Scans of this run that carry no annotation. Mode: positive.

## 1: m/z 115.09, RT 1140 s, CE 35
74.04 100
83.09 5
82.46 3
81.30 3
84.01 2
80.11 2

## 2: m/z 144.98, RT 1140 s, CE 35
103.85 100
102.13 26

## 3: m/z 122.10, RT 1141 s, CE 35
104.10 100
93.00 4
106.28 3
103.26 2

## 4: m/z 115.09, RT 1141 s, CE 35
73.95 100
82.99 4

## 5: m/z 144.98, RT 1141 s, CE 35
103.83 100
101.98 29
60.01 3
100.12 3

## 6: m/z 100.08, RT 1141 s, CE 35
59.85 100
58.85 30
65.72 2
66.72 2

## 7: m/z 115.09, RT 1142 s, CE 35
73.95 100
82.97 4

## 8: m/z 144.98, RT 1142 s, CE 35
103.91 100
102.16 30
100.21 2
60.05 2

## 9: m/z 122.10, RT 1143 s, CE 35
104.22 100
94.26 6
93.22 5
95.12 3
78.96 2
102.35 2

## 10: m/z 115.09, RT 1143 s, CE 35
74.01 100
83.13 7
82.34 4
81.20 2

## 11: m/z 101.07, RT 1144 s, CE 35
59.87 100
58.81 17
65.00 3
65.99 3

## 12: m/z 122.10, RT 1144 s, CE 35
104.17 100
93.20 9

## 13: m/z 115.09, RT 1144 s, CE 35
73.99 100
83.13 4

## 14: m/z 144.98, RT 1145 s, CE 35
103.97 100
102.07 25
100.07 3

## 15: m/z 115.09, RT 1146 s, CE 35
73.98 100
82.97 4

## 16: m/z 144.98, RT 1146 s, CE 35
103.82 100
102.16 26
100.09 2

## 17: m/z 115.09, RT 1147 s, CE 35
74.05 100
83.24 7
82.31 3
74.93 3
81.24 2
80.16 2

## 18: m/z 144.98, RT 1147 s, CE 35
103.96 100
102.14 26

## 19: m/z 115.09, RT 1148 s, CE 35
73.96 100
83.07 4
75.01 2

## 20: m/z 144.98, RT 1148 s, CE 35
103.90 100
102.08 25
100.07 3
59.91 2

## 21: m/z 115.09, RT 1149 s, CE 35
74.00 100
83.05 5

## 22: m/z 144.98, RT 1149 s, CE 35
103.86 100
102.16 25

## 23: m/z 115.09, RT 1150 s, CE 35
74.04 100
83.17 7
82.44 5
81.21 3
78.61 2

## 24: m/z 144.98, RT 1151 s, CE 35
103.83 100
102.09 26

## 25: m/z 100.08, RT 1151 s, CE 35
59.91 100
58.89 26
66.11 4
67.11 4
65.14 4
64.01 2

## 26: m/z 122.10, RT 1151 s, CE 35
104.14 100
94.02 6
102.05 5
106.17 5
93.08 3
109.24 3

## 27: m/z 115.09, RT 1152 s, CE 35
73.95 100
83.02 3

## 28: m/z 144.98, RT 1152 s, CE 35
103.88 100
102.16 24

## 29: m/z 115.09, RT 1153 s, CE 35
74.02 100
83.12 6
82.28 3

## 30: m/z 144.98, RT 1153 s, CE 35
103.92 100
102.15 24
59.98 2
100.15 2

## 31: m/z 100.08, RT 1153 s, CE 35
59.96 100
58.85 34
65.79 11
64.59 9
66.73 9
67.66 9
63.36 6
62.33 3

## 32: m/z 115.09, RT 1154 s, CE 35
74.06 100
83.18 7
82.44 4
81.23 3
80.11 3
75.01 2

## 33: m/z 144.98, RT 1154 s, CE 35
103.94 100
102.15 27

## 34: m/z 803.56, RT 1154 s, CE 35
523.34 100
521.41 83
524.28 22
522.38 20

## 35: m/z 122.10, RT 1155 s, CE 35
104.04 100
105.11 7
93.05 4

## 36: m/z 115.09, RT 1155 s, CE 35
73.97 100
83.35 7

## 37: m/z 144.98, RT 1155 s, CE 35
103.94 100
102.19 25

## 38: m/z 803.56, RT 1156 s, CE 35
523.30 100
521.36 86
524.24 24
522.33 22

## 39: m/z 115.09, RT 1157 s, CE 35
74.06 100
82.78 7
83.86 2

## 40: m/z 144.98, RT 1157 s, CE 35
103.92 100
102.19 24

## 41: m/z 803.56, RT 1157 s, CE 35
523.32 100
521.34 87
524.30 22
522.32 21

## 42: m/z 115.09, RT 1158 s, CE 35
73.92 100
83.00 3

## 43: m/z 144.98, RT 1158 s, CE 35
103.92 100
102.14 28
100.18 2

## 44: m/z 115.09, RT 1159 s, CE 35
73.95 100
83.07 4

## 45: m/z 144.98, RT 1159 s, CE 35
103.92 100
102.14 26
126.11 3

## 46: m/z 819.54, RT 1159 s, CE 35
539.23 100
537.20 80
538.24 20
540.35 16
523.37 14
801.69 12
761.46 9
521.40 9
773.58 7
751.60 7
745.50 5
659.50 5
524.39 5
759.53 4
760.53 4
522.38 3
750.49 3
591.59 3
719.60 3
735.66 3
608.29 3
776.57 2

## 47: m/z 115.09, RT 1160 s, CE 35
74.05 100
83.06 6
75.02 3

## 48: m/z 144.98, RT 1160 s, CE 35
103.93 100
102.17 28
100.25 2

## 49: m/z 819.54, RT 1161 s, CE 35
539.26 100
537.26 91
540.29 25
538.24 16
801.73 15
523.40 14
759.55 10
751.64 9
761.57 9
521.31 9
773.51 9
563.41 7
619.48 6
792.78 6
535.32 6
750.48 5
758.48 5
760.45 5
604.62 4
522.39 4
693.55 3
617.43 3

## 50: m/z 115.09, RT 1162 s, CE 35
74.03 100
82.94 6

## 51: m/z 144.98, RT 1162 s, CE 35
103.90 100
102.13 26
126.14 2
100.12 2

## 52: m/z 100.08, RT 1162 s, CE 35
59.92 100
58.87 33
66.18 5
65.29 4
66.98 4
64.41 3
63.34 3
67.75 3

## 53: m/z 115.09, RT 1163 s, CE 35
74.03 100
82.98 7
75.01 3

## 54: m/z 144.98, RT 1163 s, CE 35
103.90 100
102.13 27
100.22 2
126.13 2

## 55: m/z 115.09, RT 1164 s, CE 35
74.04 100
83.18 6
82.37 4
81.27 3
80.16 3

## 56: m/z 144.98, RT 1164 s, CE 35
103.99 100
102.08 32
126.19 3
103.24 2
100.13 2

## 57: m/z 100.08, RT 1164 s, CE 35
59.95 100
58.70 33
65.77 4
66.77 4
64.79 2
67.60 2

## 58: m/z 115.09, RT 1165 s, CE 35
74.00 100
83.33 8
82.26 2
81.26 2

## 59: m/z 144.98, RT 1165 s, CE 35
103.86 100
102.12 26
126.02 2

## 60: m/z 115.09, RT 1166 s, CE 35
74.01 100
83.11 6

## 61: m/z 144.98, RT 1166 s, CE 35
103.94 100
102.15 28
103.12 4
100.19 3
86.05 2

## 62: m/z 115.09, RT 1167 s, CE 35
73.91 100
82.99 3

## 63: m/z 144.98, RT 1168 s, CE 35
103.84 100
102.10 31
126.08 3
100.15 3
60.00 2
